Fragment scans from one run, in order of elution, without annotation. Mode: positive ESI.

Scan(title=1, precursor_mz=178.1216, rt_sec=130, msms=[(91.0541, 12), (112.9934, 12), (119.0483, 12), (121.0323, 12), (131.0061, 11), (149.0152, 20), (168.9575, 9), (178.1236, 100)])

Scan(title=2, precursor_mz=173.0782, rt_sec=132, msms=[(77.0041, 3), (84.9592, 5), (85.0506, 5), (101.0555, 6), (113.0219, 4), (115.0372, 5), (131.9274, 5), (132.0027, 3), (140.0364, 5), (143.9953, 4), (149.9621, 4), (149.9882, 7), (150.0136, 25), (150.9907, 6), (153.9395, 4), (161.0455, 4), (173.0786, 100)])

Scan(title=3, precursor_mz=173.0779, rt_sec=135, msms=[(83.0187, 8), (85.0637, 6), (97.9912, 7), (127.0389, 3), (130.9866, 4), (132.0045, 11), (132.9310, 6), (150.0141, 23), (169.9812, 6), (173.0779, 100)])

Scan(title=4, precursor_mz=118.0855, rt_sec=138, msms=[(98.0166, 16), (118.0863, 100)])

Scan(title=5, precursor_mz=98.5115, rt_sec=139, msms=[(77.9977, 21), (87.0042, 31), (95.0071, 22), (95.0278, 26), (96.0093, 100)])

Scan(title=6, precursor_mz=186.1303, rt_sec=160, msms=[(77.0049, 7), (89.0410, 9), (105.0162, 9), (111.0809, 6), (116.9804, 9), (123.0206, 10), (123.9664, 8), (125.0311, 8), (128.0877, 7), (139.0712, 6), (145.1128, 14), (145.9312, 13), (149.0116, 5), (152.9874, 9), (157.9709, 9), (163.1130, 100), (164.1170, 5), (165.1148, 9), (166.9804, 7), (177.0183, 6), (179.0993, 8), (181.1241, 41), (181.9442, 6), (182.1328, 8), (186.1324, 50)])

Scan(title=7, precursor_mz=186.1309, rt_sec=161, msms=[(90.0427, 10), (115.0570, 9), (117.0680, 4), (121.0644, 8), (123.1175, 14), (125.9845, 8), (126.9594, 7), (127.0928, 23), (132.9673, 8), (138.0972, 11), (143.0022, 12), (143.0543, 10), (144.0854, 15), (145.0977, 8), (146.1012, 8), (157.0061, 11), (161.9714, 15), (162.9847, 13), (163.0848, 8), (163.1170, 80), (164.1176, 40), (167.0239, 8), (181.0952, 7), (181.1232, 50), (182.1217, 7), (186.1332, 100)])

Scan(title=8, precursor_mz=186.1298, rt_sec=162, msms=[(75.0245, 7), (79.0188, 8), (84.9581, 10), (89.0398, 7), (93.0374, 8), (99.0571, 9), (117.9739, 8), (123.8399, 13), (125.0287, 9), (127.0923, 55), (145.0819, 9), (145.1091, 9), (146.1097, 12), (149.0119, 6), (161.9719, 13), (163.1155, 100), (164.1254, 33), (164.9802, 9), (165.0186, 12), (168.1008, 9), (173.0818, 8), (181.1279, 47), (182.1283, 7), (182.9908, 9), (186.1301, 100)])

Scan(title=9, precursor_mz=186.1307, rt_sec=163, msms=[(79.0241, 6), (84.9502, 4), (89.0410, 6), (101.0072, 6), (127.0922, 5), (127.9724, 6), (128.9522, 5), (132.9624, 5), (135.0788, 6), (140.9995, 6), (143.9953, 6), (145.1046, 37), (161.9430, 4), (162.0443, 10), (162.9727, 7), (163.1147, 100), (171.9085, 4), (179.9825, 6), (180.0122, 5), (180.9903, 5), (181.1266, 55), (186.1295, 55)])

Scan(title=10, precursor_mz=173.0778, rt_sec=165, msms=[(100.0155, 5), (113.9388, 3), (130.0575, 2), (130.1227, 4), (131.9286, 6), (132.0018, 16), (140.0307, 6), (143.9364, 5), (149.9361, 4), (149.9472, 5), (150.0098, 13), (152.9892, 8), (167.9602, 7), (168.9927, 5), (169.9443, 5), (173.0775, 100)])

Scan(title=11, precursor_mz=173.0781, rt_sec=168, msms=[(104.0072, 3), (112.0354, 2), (121.8611, 3), (127.0843, 2), (131.9293, 2), (132.0036, 5), (150.0146, 13), (150.8963, 3), (150.9421, 3), (155.1331, 3), (173.0785, 100)])

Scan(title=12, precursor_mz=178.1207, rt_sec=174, msms=[(92.0481, 12), (100.9917, 11), (131.0003, 17), (132.0049, 9), (149.0111, 11), (150.0167, 10), (167.0233, 6), (174.9786, 11), (178.1228, 100)])

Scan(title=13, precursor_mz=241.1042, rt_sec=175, msms=[(155.0911, 9), (155.9749, 7), (198.9899, 7), (221.0685, 5), (223.0841, 9), (223.1328, 12), (223.1659, 9), (241.1058, 100)])

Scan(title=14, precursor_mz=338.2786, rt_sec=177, msms=[(95.0724, 3), (123.1118, 4), (135.1038, 5), (142.0836, 2), (153.0159, 2), (154.1245, 3), (157.0973, 2), (166.1324, 5), (181.0837, 4), (183.0459, 4), (192.0113, 4), (192.9580, 3), (226.1246, 3), (226.1512, 11), (227.1493, 2), (228.1938, 2), (228.9929, 3), (234.9144, 2), (237.0524, 4), (252.1927, 2), (262.0563, 4), (282.0610, 3), (284.8912, 2), (286.9081, 2), (290.8275, 1), (291.9012, 2), (296.2052, 2), (300.9756, 2), (307.7990, 3), (308.0351, 4), (310.2547, 2), (310.9152, 1), (326.9953, 2), (334.9571, 3), (335.9830, 2), (338.2796, 100)])

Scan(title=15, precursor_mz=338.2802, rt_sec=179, msms=[(96.0417, 2), (116.0694, 2), (126.1037, 3), (131.0003, 2), (135.0102, 2), (147.8664, 1), (149.0150, 3), (155.1387, 2), (166.1164, 2), (167.1412, 2), (180.1135, 2), (192.9506, 4), (208.8919, 2), (208.9635, 1), (224.0307, 2), (226.1554, 14), (227.1510, 2), (228.1906, 1), (232.8755, 2), (244.9976, 2), (255.9329, 2), (261.0571, 2), (264.9080, 2), (265.0026, 2), (281.0245, 1), (291.0061, 2), (295.9200, 2), (297.9395, 1), (307.9918, 2), (310.2537, 1), (321.1241, 1), (321.2393, 2), (327.9832, 2), (335.4136, 2), (336.2115, 1), (338.2807, 100)])

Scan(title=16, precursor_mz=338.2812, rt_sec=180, msms=[(83.0849, 2), (125.1106, 3), (130.0903, 2), (136.1002, 3), (142.0899, 2), (144.0738, 3), (154.1275, 3), (167.0139, 3), (170.1001, 5), (174.0067, 3), (183.0420, 2), (200.0150, 3), (206.1118, 3), (211.0200, 4), (226.1517, 16), (227.1573, 2), (228.1857, 2), (242.2079, 2), (243.0369, 2), (243.2074, 2), (244.9624, 3), (246.9213, 3), (261.0298, 3), (262.9074, 2), (273.9772, 3), (275.9689, 5), (277.0625, 2), (279.0422, 4), (284.9557, 3), (292.0303, 3), (294.9562, 2), (299.2970, 2), (304.0327, 3), (335.0472, 3), (336.1831, 2), (338.2816, 100)])

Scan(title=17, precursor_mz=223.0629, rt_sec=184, msms=[(97.9670, 25), (101.0574, 22), (133.0854, 16), (141.9551, 19), (149.0122, 21), (164.9836, 16), (186.0636, 56), (186.9786, 20), (193.0355, 12), (198.9752, 21), (200.9676, 19), (204.0749, 21), (207.0294, 16), (209.0085, 21), (209.0257, 22), (210.9863, 38), (214.9861, 27), (223.0603, 100)])

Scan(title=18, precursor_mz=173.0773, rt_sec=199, msms=[(90.9039, 4), (124.0867, 7), (131.9324, 4), (132.0060, 8), (132.8910, 5), (146.9966, 7), (149.9401, 13), (150.0118, 26), (156.9970, 6), (158.0280, 5), (162.0145, 9), (168.0291, 4), (168.9396, 4), (173.0784, 100)])

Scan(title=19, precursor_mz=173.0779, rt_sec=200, msms=[(100.9896, 5), (104.0116, 2), (131.0617, 4), (131.9296, 6), (132.0014, 4), (138.9756, 7), (149.9379, 16), (150.0173, 17), (154.9688, 5), (155.9715, 4), (162.8226, 6), (166.0056, 4), (166.8883, 4), (167.9557, 3), (168.9137, 5), (173.0757, 100)])

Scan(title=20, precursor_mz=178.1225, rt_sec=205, msms=[(97.9894, 9), (119.0447, 6), (149.0120, 6), (162.1186, 8), (167.0246, 9), (168.0241, 7), (178.1198, 100)])

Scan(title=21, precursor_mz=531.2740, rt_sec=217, msms=[(111.0429, 11), (119.0848, 100), (120.0888, 8), (133.0633, 13), (263.1284, 13), (397.2020, 8), (398.2043, 4), (411.1820, 7), (437.1906, 26), (438.2096, 4), (531.2762, 39)])

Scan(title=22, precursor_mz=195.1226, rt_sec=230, msms=[(107.0716, 32), (126.9701, 13), (135.0425, 100), (140.9038, 15), (149.0094, 33), (149.0599, 10), (159.0043, 22), (161.0082, 13), (168.9716, 14), (172.0267, 30), (175.1189, 15), (177.1238, 17), (184.9790, 14), (195.1228, 69)])

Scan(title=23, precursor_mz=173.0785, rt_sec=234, msms=[(100.9900, 3), (117.0468, 2), (118.9827, 2), (125.9591, 2), (131.0281, 3), (131.9305, 5), (132.0040, 8), (132.9277, 4), (140.0327, 3), (149.0132, 4), (149.9439, 4), (150.0137, 17), (151.9442, 6), (167.9540, 2), (169.1553, 3), (173.0777, 100)])

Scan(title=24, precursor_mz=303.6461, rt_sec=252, msms=[(91.0524, 51), (92.0561, 73), (131.0041, 73), (149.1272, 88), (162.9438, 67), (167.0035, 70), (171.0603, 85), (174.0379, 64), (184.0774, 58), (208.9652, 70), (212.2241, 85), (221.0055, 79), (235.1078, 64), (238.9860, 100), (244.9881, 67), (250.9649, 94), (263.0319, 55), (273.0034, 58), (281.0765, 33), (281.1222, 73), (290.1110, 42), (298.9917, 85)])

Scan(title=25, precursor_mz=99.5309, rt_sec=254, msms=[(87.0040, 100), (90.7098, 15)])

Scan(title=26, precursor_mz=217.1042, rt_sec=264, msms=[(78.9000, 12), (127.0519, 4), (140.9929, 4), (164.9832, 5), (171.0466, 4), (174.9914, 4), (194.0053, 5), (206.8909, 3), (217.1041, 100)])

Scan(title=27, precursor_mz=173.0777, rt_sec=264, msms=[(130.0626, 7), (131.9229, 5), (149.9358, 30), (150.0131, 17), (154.9818, 7), (161.0626, 6), (167.9093, 7), (168.9136, 10), (173.0783, 100)])

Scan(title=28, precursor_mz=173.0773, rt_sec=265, msms=[(122.0175, 6), (131.9279, 5), (133.9251, 8), (149.9416, 5), (150.0132, 24), (154.9811, 8), (160.0675, 10), (173.0789, 100)])

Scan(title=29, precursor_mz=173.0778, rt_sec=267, msms=[(126.9652, 8), (130.0623, 6), (130.9454, 5), (131.0267, 14), (131.9316, 5), (131.9825, 4), (132.0051, 4), (148.9479, 6), (149.9400, 9), (150.0109, 18), (151.9432, 6), (157.0107, 12), (167.9581, 5), (173.0779, 100)])

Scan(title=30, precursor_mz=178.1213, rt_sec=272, msms=[(95.9932, 4), (101.0006, 5), (119.0469, 9), (131.0009, 14), (134.0128, 3), (137.0287, 10), (149.0137, 9), (157.0093, 6), (159.0273, 8), (160.0016, 5), (167.0216, 5), (178.1237, 100)])

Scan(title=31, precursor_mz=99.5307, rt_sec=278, msms=[(79.0156, 95), (87.0025, 100), (90.9482, 59), (96.0388, 90)])

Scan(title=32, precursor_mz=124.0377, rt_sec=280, msms=[(89.0248, 31), (100.9907, 25), (107.0410, 38), (109.0432, 36), (113.0372, 20), (113.9631, 81), (124.0382, 100)])

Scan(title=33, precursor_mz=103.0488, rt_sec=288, msms=[(79.0178, 58), (79.0829, 6), (88.0235, 100), (88.1068, 6), (97.0284, 87), (103.0473, 6)])

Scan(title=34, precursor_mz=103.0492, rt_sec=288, msms=[(79.0188, 35), (88.0231, 100), (89.0207, 5), (97.0289, 78), (103.0513, 7)])

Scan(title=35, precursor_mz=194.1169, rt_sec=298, msms=[(79.0184, 5), (89.0594, 6), (95.0865, 8), (98.9732, 7), (120.0485, 10), (124.0859, 11), (131.0037, 9), (135.0506, 9), (136.0492, 11), (148.9755, 9), (152.0798, 12), (153.9493, 10), (167.0192, 8), (169.9527, 9), (170.9774, 5), (177.0195, 7), (177.1153, 10), (184.9951, 8), (188.9708, 6), (194.1139, 100)])

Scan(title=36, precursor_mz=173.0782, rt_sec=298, msms=[(125.9804, 7), (131.9336, 9), (132.0043, 4), (138.9644, 5), (149.9369, 6), (150.0124, 52), (155.9626, 5), (156.0079, 6), (173.0760, 100)])

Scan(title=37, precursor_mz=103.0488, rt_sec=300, msms=[(79.0162, 50), (81.0187, 5), (88.0225, 100), (89.0232, 4), (97.0284, 62), (100.0278, 7), (103.0509, 6)])

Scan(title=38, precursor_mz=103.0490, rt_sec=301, msms=[(79.0182, 11), (88.0228, 100), (97.0278, 47), (98.0303, 6), (100.0317, 24), (103.0481, 5)])

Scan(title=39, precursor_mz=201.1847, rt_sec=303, msms=[(82.9467, 8), (89.0581, 9), (97.0515, 6), (124.0356, 4), (131.1107, 8), (150.0940, 14), (156.9830, 5), (176.9810, 8), (179.0098, 13), (201.1859, 100)])

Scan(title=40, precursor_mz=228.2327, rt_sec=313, msms=[(124.9542, 8), (140.9841, 7), (163.9362, 6), (168.0436, 7), (171.8980, 7), (181.9488, 7), (185.1569, 7), (186.0058, 8), (186.9532, 5), (186.9987, 3), (188.9271, 3), (189.1124, 7), (204.0206, 6), (204.9640, 6), (204.9935, 7), (213.1470, 7), (222.8478, 4), (228.2334, 100)])

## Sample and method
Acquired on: maXis
Run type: pooled QC
Data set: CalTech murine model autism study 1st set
